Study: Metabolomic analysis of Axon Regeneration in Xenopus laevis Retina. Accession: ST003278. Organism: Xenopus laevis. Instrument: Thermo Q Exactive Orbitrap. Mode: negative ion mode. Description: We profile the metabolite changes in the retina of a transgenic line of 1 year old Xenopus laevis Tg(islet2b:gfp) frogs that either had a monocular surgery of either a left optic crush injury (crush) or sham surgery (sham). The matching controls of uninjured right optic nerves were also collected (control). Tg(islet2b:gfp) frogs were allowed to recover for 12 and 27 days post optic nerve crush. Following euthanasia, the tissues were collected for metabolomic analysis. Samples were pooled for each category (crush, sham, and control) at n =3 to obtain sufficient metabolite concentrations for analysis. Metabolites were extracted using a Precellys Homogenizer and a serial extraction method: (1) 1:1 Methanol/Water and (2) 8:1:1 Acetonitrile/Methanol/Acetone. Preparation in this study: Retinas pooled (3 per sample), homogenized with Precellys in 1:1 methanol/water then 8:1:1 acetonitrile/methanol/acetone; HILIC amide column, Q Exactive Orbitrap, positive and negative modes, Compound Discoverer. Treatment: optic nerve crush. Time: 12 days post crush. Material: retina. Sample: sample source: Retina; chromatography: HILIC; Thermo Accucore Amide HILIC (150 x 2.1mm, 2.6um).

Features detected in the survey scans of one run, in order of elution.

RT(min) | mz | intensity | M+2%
0.67 | 87.713 | 9.2e3 | -
0.69 | 179.863 | 1.3e4 | -
0.69 | 87.707 | 1.3e4 | -
0.71 | 227.793 | 2.5e5 | -
0.71 | 244.807 | 1.8e5 | -
0.71 | 139.001 | 1.7e5 | -
0.71 | 310.733 | 1.1e5 | -
0.71 | 298.943 | 9.9e4 | -
0.71 | 125.898 | 7.8e4 | -
0.71 | 105.959 | 6.4e4 | -
0.71 | 336.078 | 5.0e4 | -
0.71 | 258.985 | 4.9e4 | -
0.71 | 127.896 | 4.4e4 | -
0.71 | 229.791 | 3.7e4 | -
0.71 | 418.081 | 2.7e4 | -
0.71 | 146.891 | 2.6e4 | -
0.71 | 179.862 | 2.3e4 | -
0.71 | 213.982 | 2.3e4 | -
0.71 | 214.833 | 2.3e4 | -
0.71 | 148.906 | 2.0e4 | -
0.71 | 159.886 | 1.7e4 | -
0.71 | 196.946 | 1.6e4 | -
0.71 | 432.097 | 1.5e4 | -
0.71 | 269.746 | 1.5e4 | -
0.71 | 352.073 | 1.4e4 | -
0.71 | 318.725 | 1.4e4 | -
0.71 | 250.800 | 1.2e4 | -
0.71 | 154.923 | 1.2e4 | -
0.71 | 187.839 | 1.2e4 | -
0.71 | 189.837 | 1.1e4 | -
0.71 | 141.893 | 8.2e3 | -
0.71 | 75.007 | 7.9e3 | -
0.71 | 224.795 | 7.4e3 | -
0.71 | 201.897 | 6.4e3 | -
0.71 | 228.829 | 5.9e3 | -
0.73 | 312.731 | 1.7e5 | 83
0.73 | 246.805 | 1.5e5 | -
0.73 | 178.880 | 1.3e5 | -
0.73 | 386.075 | 1.0e5 | -
0.73 | 168.989 | 9.4e4 | -
